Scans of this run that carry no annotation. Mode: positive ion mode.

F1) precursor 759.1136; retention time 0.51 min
mz: 121.0633,122.0651,138.0895,393.9703,475.9948,540.0106,558.0162,622.0295,623.0287,624.0574
Abundance: 39,3,42,4,4,6,3,100,16,3

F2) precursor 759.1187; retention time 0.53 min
mz: 121.0630,122.0657,138.0904,413.9724,455.9887,477.9833,540.0043,622.0292,623.0303
Abundance: 33,3,41,2,2,2,5,100,16

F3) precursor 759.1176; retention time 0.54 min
mz: 121.0632,122.0651,138.0898,139.0920,393.9726,477.9871,540.0052,622.0300,623.0314,624.0346
Abundance: 30,3,30,6,3,3,7,100,14,2

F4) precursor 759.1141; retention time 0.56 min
mz: 121.0631,138.0892,139.0930,393.9706,475.9922,477.9969,540.0035,622.0292,623.0366,624.0427
Abundance: 36,39,6,3,3,3,6,100,12,4

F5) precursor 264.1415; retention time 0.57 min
mz: 82.0258,131.0546,132.1025,182.1167,200.1273,218.1410,228.1249,246.1318,247.1357,264.1451
Abundance: 10,12,14,11,57,21,13,100,12,20

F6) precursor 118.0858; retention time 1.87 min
mz: 109.0466,118.0852
Abundance: 5,100

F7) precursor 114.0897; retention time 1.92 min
mz: 75.0247,90.9466,108.9560,114.0900
Abundance: 6,21,5,100

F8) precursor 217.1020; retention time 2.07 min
mz: 118.9203,129.9784,134.0417,134.9603,135.0009,135.1048,174.9475,183.0236,194.9390,217.1032
Abundance: 8,8,8,8,11,8,11,10,6,100

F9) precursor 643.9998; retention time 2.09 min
mz: 335.8242,353.9373,403.0189,419.8554,435.9120,492.0666,530.1302,602.0239,621.8423,640.9989
Abundance: 56,51,98,54,61,59,88,71,63,100

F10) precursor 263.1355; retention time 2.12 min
mz: 127.0374,130.9997,144.0469,161.0087,187.0389,204.9763,234.1468,252.1217,261.1251,263.1337
Abundance: 13,11,13,11,9,10,15,10,100,62

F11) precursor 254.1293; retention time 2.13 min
mz: 89.0574,103.0374,121.0851,133.0869,134.0916,151.0945,173.1281,195.1210,207.1205,239.1475
Abundance: 23,23,10,26,8,19,9,13,8,100

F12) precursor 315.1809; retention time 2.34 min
mz: 89.0588,103.0404,131.0732,133.0857,147.0619,177.1112,251.1471,269.1584,297.1534,299.1579
Abundance: 13,39,20,21,16,29,29,11,100,12

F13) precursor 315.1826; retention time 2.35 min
mz: 89.0590,103.0372,131.0692,133.0848,163.0873,177.1114,251.1509,279.1385,297.1552,298.1586
Abundance: 32,48,21,23,8,14,20,10,100,16

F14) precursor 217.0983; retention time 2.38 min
mz: 84.9170,84.9585,87.0794,97.0752,129.0261,135.0000,147.1129,177.0490,195.0552,217.1014
Abundance: 16,24,9,11,10,10,12,14,13,100

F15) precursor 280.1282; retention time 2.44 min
mz: 91.0505,119.0608,134.0555,149.0698,152.0752,165.0639,166.0679,236.1429,237.1434,280.1284
Abundance: 6,13,6,14,5,25,7,8,9,100

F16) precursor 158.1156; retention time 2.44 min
mz: 97.0621,97.0996,106.9911,116.9751,124.9981,133.9740,144.9599,158.1170
Abundance: 7,11,9,12,18,5,5,100

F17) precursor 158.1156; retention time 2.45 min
mz: 97.0668,97.9661,106.9908,116.9711,124.9972,128.9536,130.0181,140.1081,158.1151
Abundance: 7,3,17,5,6,3,7,11,100

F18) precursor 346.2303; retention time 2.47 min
mz: 89.0582,133.0854,177.1120,178.1143,221.1367,283.1710,327.2003,328.2028,329.2094,344.2280
Abundance: 43,29,15,5,6,6,100,27,6,6

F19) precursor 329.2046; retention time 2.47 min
mz: 89.0594,133.0836,134.0882,159.0843,177.1102,178.1123,213.1329,221.1355,283.1803,327.2002
Abundance: 42,100,11,7,30,10,7,10,9,69

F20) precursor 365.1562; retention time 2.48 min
mz: 100.0129,120.0822,159.0787,189.0416,210.8490,305.1546,315.0554,363.1604,363.2492,365.1576
Abundance: 4,4,4,4,4,10,3,100,4,39

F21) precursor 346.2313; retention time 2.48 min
mz: 89.0584,133.0848,134.0857,177.1105,221.1387,239.1561,327.2001,328.2050,329.2093,344.2225
Abundance: 45,50,6,11,5,5,100,38,5,8

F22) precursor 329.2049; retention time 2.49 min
mz: 89.0575,116.0713,120.0754,133.0833,134.0869,177.1098,210.0518,266.1733,283.1650,327.2003
Abundance: 65,9,5,56,14,51,5,6,9,100

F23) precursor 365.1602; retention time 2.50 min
mz: 121.0635,233.0795,254.0365,298.9484,305.1567,328.1374,363.0433,363.1608,365.1569
Abundance: 2,2,2,2,15,3,3,100,9

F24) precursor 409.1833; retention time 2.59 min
mz: 131.9731,140.9999,184.9399,302.1016,325.1151,331.2027,407.1093,407.1908,407.3194,409.1827
Abundance: 9,13,9,9,9,11,8,63,9,100

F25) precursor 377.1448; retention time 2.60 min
mz: 172.0845,197.1001,198.0620,209.9856,216.0789,243.0853,278.1676,359.1424,375.1959,377.1493
Abundance: 20,8,24,10,13,47,9,20,10,100

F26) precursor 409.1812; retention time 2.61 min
mz: 200.1297,228.1979,241.0769,255.1071,294.9660,307.1156,364.1093,407.1438,407.1869,409.1864
Abundance: 4,3,3,4,4,3,3,10,100,41

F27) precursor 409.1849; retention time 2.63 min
mz: 140.0657,326.0637,349.1805,407.1873,409.1910
Abundance: 4,2,16,100,12

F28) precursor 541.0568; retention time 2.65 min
mz: 92.0487,108.0402,156.0098,157.0104,158.0081,269.1369,271.0303,272.0328,273.0278
Abundance: 3,2,54,5,3,3,100,15,9

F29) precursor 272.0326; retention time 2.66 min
mz: 92.0477,108.0427,116.0255,156.0095,157.0130,158.0060,272.0331
Abundance: 15,17,3,100,8,5,6

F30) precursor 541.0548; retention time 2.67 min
mz: 92.0526,108.0447,116.0277,156.0090,157.0135,158.0097,177.9731,271.0291,272.0328,273.0250
Abundance: 4,6,7,56,8,4,4,100,12,13

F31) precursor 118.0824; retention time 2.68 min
mz: 117.0681,117.9684,117.9926,118.0548,118.0841
Abundance: 16,8,7,7,100

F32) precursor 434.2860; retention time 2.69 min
mz: 89.0582,133.0835,177.1100,221.1360,327.1954,371.2207,415.2525,416.2592,417.2606,432.2794
Abundance: 43,29,18,5,4,4,100,21,4,30

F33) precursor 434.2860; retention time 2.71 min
mz: 89.0583,133.0844,177.1105,178.1150,221.1366,371.2318,415.2533,416.2564,417.2570,432.2788
Abundance: 30,36,22,3,6,3,100,26,5,39

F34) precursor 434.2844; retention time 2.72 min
mz: 89.0579,133.0847,177.1092,221.1376,327.1985,371.2245,415.2523,416.2557,417.2551,432.2790
Abundance: 26,29,16,6,3,4,100,24,5,37

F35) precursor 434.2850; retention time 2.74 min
mz: 89.0584,133.0839,177.1091,221.1395,327.2026,371.2326,415.2521,416.2546,417.2574,432.2799
Abundance: 35,39,25,5,4,7,100,24,7,33

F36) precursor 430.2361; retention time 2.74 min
mz: 89.0587,131.0687,133.0833,177.1097,221.1369,239.1402,309.1865,327.1883,415.2536,416.2557
Abundance: 40,5,41,22,17,3,3,4,100,13

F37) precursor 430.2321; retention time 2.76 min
mz: 87.0406,89.0563,133.0851,134.0885,177.1070,207.1301,283.1732,371.2270,415.2531,416.2540
Abundance: 7,6,24,7,13,4,7,8,100,11

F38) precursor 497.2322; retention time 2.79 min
mz: 133.0824,332.1328,379.0948,390.8823,399.1584,411.1885,480.9812,495.2337,495.3206,497.2381
Abundance: 9,9,9,7,7,11,7,32,7,100

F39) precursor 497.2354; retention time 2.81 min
mz: 176.0709,214.0553,235.0992,284.9768,303.0735,308.8681,405.0066,495.1694,495.2354,497.2369
Abundance: 9,10,8,6,7,7,6,7,52,100

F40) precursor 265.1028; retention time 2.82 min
mz: 109.0946,136.9026,172.9894,176.0303,184.9887,185.1305,229.0057,247.0621,265.1053
Abundance: 5,8,9,9,5,6,7,10,100

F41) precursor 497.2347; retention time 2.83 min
mz: 147.1152,229.1144,362.8204,436.2603,437.2360,438.2451,439.2357,495.1801,495.2392,497.2311
Abundance: 4,3,3,4,4,3,7,7,100,36

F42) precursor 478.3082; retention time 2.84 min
mz: 89.0579,133.0833,177.1101,221.1340,265.1612,415.2556,459.2795,460.2820,476.3059,478.3135
Abundance: 36,48,26,6,5,5,100,19,49,4

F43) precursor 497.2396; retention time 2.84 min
mz: 164.9957,291.0639,292.9135,354.0315,364.0611,378.6833,437.2353,438.2309,495.2396,497.2406
Abundance: 4,3,3,3,3,3,6,4,100,18

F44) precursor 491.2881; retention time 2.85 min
mz: 87.0435,89.0565,103.0357,133.0832,219.1241,323.1743,437.2384,473.2599,474.2576,491.2861
Abundance: 10,15,11,31,10,10,13,100,14,21

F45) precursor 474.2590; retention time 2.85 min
mz: 87.0429,89.0581,103.0368,119.0881,133.0836,177.1109,191.0883,265.1623,459.2811,460.2870
Abundance: 8,41,22,6,45,24,7,6,100,17

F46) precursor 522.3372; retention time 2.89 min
mz: 89.0583,133.0845,177.1107,221.1358,309.1913,503.3062,504.3079,505.3118,520.3330,522.3387
Abundance: 33,40,19,6,4,100,24,4,99,6

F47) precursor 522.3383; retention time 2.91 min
mz: 89.0585,133.0841,177.1112,221.1377,309.1890,459.2788,503.3050,504.3091,505.3058,520.3330
Abundance: 44,46,26,7,5,5,100,23,5,85

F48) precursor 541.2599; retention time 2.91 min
mz: 93.0580,170.0708,249.9238,327.1369,335.0354,446.8705,481.2484,498.0501,539.2659,541.2673
Abundance: 4,5,6,5,4,4,6,5,100,56

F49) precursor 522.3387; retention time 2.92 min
mz: 89.0583,133.0838,177.1106,221.1387,265.1628,503.3054,504.3086,505.3115,520.3348,522.3352
Abundance: 44,50,21,6,6,100,23,6,80,6

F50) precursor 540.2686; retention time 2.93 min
mz: 140.0656,201.9190,257.0923,366.0735,430.2610,442.0995,466.2085,481.2620,483.2780,540.2690
Abundance: 7,10,21,8,10,7,7,19,12,100

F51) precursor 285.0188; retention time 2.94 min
mz: 92.0467,108.0435,143.0792,156.0100,181.1247,222.9065,241.0299,261.0027,283.1516,285.0177
Abundance: 17,20,6,100,7,10,7,7,6,53

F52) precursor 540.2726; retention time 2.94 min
mz: 121.0820,147.0417,151.0049,159.1462,227.1278,275.0729,366.9889,406.2058,481.2666,540.2726
Abundance: 8,8,8,7,8,7,6,7,30,100

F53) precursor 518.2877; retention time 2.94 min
mz: 87.0407,89.0581,131.0686,133.0831,177.1121,221.1339,371.2245,398.2520,503.3050,504.3079
Abundance: 18,58,10,62,20,10,10,8,100,24

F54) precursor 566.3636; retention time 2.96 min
mz: 89.0583,131.0692,133.0847,134.0889,177.1111,221.1347,547.3315,548.3410,564.3579,566.3686
Abundance: 27,5,31,3,15,6,55,16,100,8

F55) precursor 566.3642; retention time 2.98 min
mz: 89.0586,133.0841,177.1107,221.1364,265.1648,547.3323,548.3370,549.3394,564.3596,566.3688
Abundance: 25,31,10,4,3,57,14,3,100,4

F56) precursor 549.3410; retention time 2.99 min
mz: 87.0424,89.0578,133.0846,177.1097,178.1169,221.1356,265.1607,503.3039,547.3318,549.3377
Abundance: 6,70,78,38,9,11,8,7,100,10

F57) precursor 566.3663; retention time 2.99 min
mz: 89.0583,133.0843,134.0883,177.1100,221.1368,547.3327,548.3378,549.3435,564.3593,566.3606
Abundance: 21,24,3,12,5,52,16,3,100,4

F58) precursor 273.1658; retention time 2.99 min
mz: 93.0716,133.0900,136.9290,138.0033,153.0531,176.1827,202.8744,229.0656,239.9140,273.1631
Abundance: 7,13,9,21,7,10,5,8,7,100

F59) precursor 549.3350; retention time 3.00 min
mz: 89.0587,131.0671,133.0848,177.1097,178.1147,221.1386,265.1631,353.2174,503.3050,547.3341
Abundance: 41,7,76,32,8,11,14,7,7,100

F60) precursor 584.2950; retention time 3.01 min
mz: 263.7952,291.9109,347.0887,437.0494,514.3163,519.5437,525.2851,541.0249,549.9346,584.2972
Abundance: 14,14,17,14,15,15,99,13,14,100

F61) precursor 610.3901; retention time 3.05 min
mz: 87.0432,89.0586,133.0843,177.1102,221.1364,265.1657,591.3581,592.3640,608.3856,610.3971
Abundance: 4,33,36,10,4,3,42,10,100,7

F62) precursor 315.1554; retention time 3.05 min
mz: 89.0578,133.0877,144.0753,166.0878,188.9448,207.0520,218.1020,243.1496,249.1073,315.1559
Abundance: 27,14,20,10,10,18,16,10,16,100

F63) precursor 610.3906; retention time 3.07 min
mz: 87.0418,89.0580,133.0848,177.1115,221.1407,353.2127,591.3572,592.3634,608.3851,610.3923
Abundance: 3,30,28,12,6,3,40,12,100,5

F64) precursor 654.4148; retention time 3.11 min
mz: 87.0431,89.0587,133.0842,134.0873,177.1074,221.1372,635.3857,636.3884,652.4105,654.4170
Abundance: 5,24,32,3,8,4,32,8,100,5

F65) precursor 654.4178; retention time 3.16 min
mz: 89.0575,131.0683,133.0842,177.1106,265.1652,309.1909,635.3848,636.3869,652.4146,654.4203
Abundance: 36,6,43,26,6,6,35,14,100,9

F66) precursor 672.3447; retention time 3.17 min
mz: 192.9117,241.1333,345.1119,363.1465,443.1258,480.4269,505.1694,547.0528,567.3011,672.3500
Abundance: 10,9,11,9,10,10,11,11,11,100

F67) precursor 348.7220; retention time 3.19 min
mz: 87.0427,89.0580,102.0660,133.0837,134.0896,155.1005,177.1111,195.1194,199.1257,340.2058
Abundance: 15,100,15,57,15,13,63,12,29,38

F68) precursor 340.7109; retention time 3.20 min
mz: 87.0398,89.0583,90.0621,96.0516,102.0661,124.0776,133.0842,177.1120,199.1262,325.0165
Abundance: 16,100,21,10,23,33,57,36,18,10

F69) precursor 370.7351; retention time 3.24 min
mz: 89.0579,102.0672,133.0859,155.0980,177.1104,178.1094,199.1222,221.1426,327.2051,362.2224
Abundance: 79,25,100,31,50,12,20,20,14,12

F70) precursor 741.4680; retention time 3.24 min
mz: 89.0584,107.0696,132.0704,133.0851,134.0877,177.1097,576.1293,723.4418,724.4538,741.4642
Abundance: 64,7,7,100,10,35,8,38,14,94

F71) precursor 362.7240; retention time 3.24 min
mz: 80.0524,87.0415,89.0583,90.0636,125.0830,133.0846,155.0991,177.1091,221.1387,361.2114
Abundance: 17,23,100,10,10,70,24,60,12,12

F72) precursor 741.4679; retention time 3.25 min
mz: 87.0425,89.0580,133.0838,175.0944,177.1120,723.4389,724.4421,725.4401,739.4552,741.4672
Abundance: 17,58,66,7,46,48,7,7,7,100

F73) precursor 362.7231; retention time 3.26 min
mz: 80.0536,89.0585,98.9843,102.0660,111.0727,133.0874,146.0949,155.0976,177.1078,178.1085
Abundance: 16,100,9,37,12,43,18,30,16,10

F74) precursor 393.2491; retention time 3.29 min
mz: 89.0579,102.0648,111.0712,124.0775,133.0846,134.0866,177.1103,221.1389,384.2360,391.1967
Abundance: 100,20,20,17,93,17,71,43,22,53

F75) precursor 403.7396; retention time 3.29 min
mz: 89.0572,133.0844,155.0990,166.0886,177.1108,221.1409,243.1524,384.2328,384.7370,395.2310
Abundance: 100,74,19,30,44,43,30,43,20,56

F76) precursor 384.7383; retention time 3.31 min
mz: 87.0434,89.0576,124.0807,133.0838,146.0926,155.0975,177.1096,195.1192,239.1469,322.1363
Abundance: 16,65,24,100,11,27,43,11,16,12

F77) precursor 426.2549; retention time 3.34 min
mz: 89.0578,133.0839,134.0879,166.0925,177.1120,188.0986,210.1161,221.1350,254.1432,417.2404
Abundance: 100,53,24,18,33,16,15,23,20,44

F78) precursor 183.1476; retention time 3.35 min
mz: 115.9760,131.9713,134.0741,141.9562,153.0717,156.1170,156.1377,159.9728,161.9695,183.1473
Abundance: 5,10,4,13,9,6,93,12,9,100

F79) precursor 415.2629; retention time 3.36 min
mz: 89.0583,133.0836,155.0974,177.1097,178.1111,199.1233,221.1366,243.1492,406.2550,413.7078
Abundance: 99,72,38,100,14,20,49,16,15,19

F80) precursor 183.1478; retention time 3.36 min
mz: 85.0674,100.0749,123.0836,141.9561,156.1368,157.1381,159.0562,159.9671,183.1468
Abundance: 7,3,2,5,100,5,2,11,56

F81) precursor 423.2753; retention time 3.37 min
mz: 89.0580,133.0842,134.0888,177.1093,199.1266,221.1360,406.2497,414.7632,415.2535,417.2377
Abundance: 47,100,20,33,31,26,63,30,25,34

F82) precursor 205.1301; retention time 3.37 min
mz: 92.9589,125.9636,144.9876,146.0358,149.1340,178.1188,197.0979,205.1271
Abundance: 14,11,8,7,6,10,5,100

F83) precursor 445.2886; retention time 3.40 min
mz: 89.0581,133.0844,155.0987,166.0878,221.1352,243.1505,254.1455,428.2664,436.7716,439.2470
Abundance: 100,72,24,31,26,18,14,55,33,18

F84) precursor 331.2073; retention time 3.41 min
mz: 91.0619,137.0577,155.1351,193.0841,212.1297,231.0829,239.0541,297.1353,329.1923,331.2057
Abundance: 4,6,5,6,4,3,4,5,16,100

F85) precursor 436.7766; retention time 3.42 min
mz: 89.0571,102.0660,124.0803,133.0830,173.1088,177.1082,199.1274,221.1324,232.1292,243.1509
Abundance: 100,19,20,66,18,49,23,15,14,18

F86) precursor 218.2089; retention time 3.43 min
mz: 74.9299,118.8785,124.0773,177.0025,194.9394,207.0370,216.0853,216.1181,218.2103
Abundance: 5,6,6,6,6,7,5,5,100

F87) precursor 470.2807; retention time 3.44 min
mz: 89.0595,133.0842,144.0753,177.1104,188.0989,221.1371,243.1533,298.1688,450.2654,461.2634
Abundance: 87,100,25,53,27,44,29,22,22,43

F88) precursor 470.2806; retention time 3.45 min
mz: 89.0574,133.0822,134.0883,177.1102,188.1010,232.1270,254.1404,459.2852,461.2692,461.7649
Abundance: 100,65,28,82,34,31,34,26,72,31

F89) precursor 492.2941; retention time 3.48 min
mz: 89.0578,133.0830,144.0749,177.1107,188.1017,221.1371,232.1313,472.2862,483.2686,484.2874
Abundance: 100,84,19,37,20,23,30,19,29,17

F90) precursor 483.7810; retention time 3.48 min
mz: 80.0530,89.0582,132.0685,133.0843,166.0843,177.1103,188.0999,199.1199,221.1374,481.8085
Abundance: 11,75,9,100,13,58,16,10,26,9

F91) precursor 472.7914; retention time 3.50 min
mz: 89.0586,102.0673,103.0371,133.0851,155.0961,166.0928,177.1107,199.1233,221.1352,265.1594
Abundance: 100,27,22,94,31,12,37,28,14,18

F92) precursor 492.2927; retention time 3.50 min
mz: 89.0579,133.0847,144.0765,166.0895,177.1095,221.1400,232.1317,480.8022,483.2738,483.7857
Abundance: 71,100,18,17,29,31,16,16,26,23

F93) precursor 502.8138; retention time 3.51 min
mz: 89.0577,133.0842,155.0974,177.1078,199.1235,210.1152,221.1365,243.1556,265.1614,501.2597
Abundance: 49,100,19,86,16,17,20,16,16,35

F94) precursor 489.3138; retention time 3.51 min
mz: 89.0589,102.0679,133.0845,166.0841,177.1131,188.1004,472.2912,480.8040,481.3009,483.7739
Abundance: 100,18,56,19,35,27,23,25,18,15

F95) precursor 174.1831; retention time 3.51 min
mz: 108.9116,132.0010,153.0613,154.9542,156.1754,174.1832
Abundance: 5,4,5,4,13,100

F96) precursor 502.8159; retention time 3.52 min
mz: 89.0582,124.0798,133.0851,155.0989,177.1103,188.1050,199.1256,221.1409,243.1513,501.2620
Abundance: 77,9,100,14,70,10,11,18,13,25

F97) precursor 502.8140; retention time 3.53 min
mz: 89.0585,124.0803,133.0835,134.0907,177.1108,199.1251,221.1357,243.1469,265.1635,501.2587
Abundance: 100,18,56,18,68,20,22,16,12,20

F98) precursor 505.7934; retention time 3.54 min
mz: 80.0529,89.0577,102.0638,131.0681,133.0851,177.1113,193.0476,199.1216,221.1346,243.1556
Abundance: 22,67,12,17,100,30,15,27,43,19

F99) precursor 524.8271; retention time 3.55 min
mz: 80.0519,87.0421,89.0575,102.0652,133.0833,177.1111,221.1397,232.1219,243.1497,523.2772
Abundance: 17,20,100,30,70,65,23,19,18,27

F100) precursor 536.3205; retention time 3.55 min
mz: 89.0573,133.0844,177.1111,193.0468,221.1350,232.1304,254.1315,524.8226,527.3076,536.3206
Abundance: 69,100,80,28,34,30,28,34,59,27

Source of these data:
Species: Homo sapiens
Instrument: maXis
Study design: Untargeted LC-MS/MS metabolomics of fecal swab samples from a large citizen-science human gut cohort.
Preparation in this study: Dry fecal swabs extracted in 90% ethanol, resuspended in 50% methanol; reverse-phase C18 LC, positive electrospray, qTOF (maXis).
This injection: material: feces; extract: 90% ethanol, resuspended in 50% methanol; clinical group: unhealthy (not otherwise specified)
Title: AmericanGut3K dataset
Accession: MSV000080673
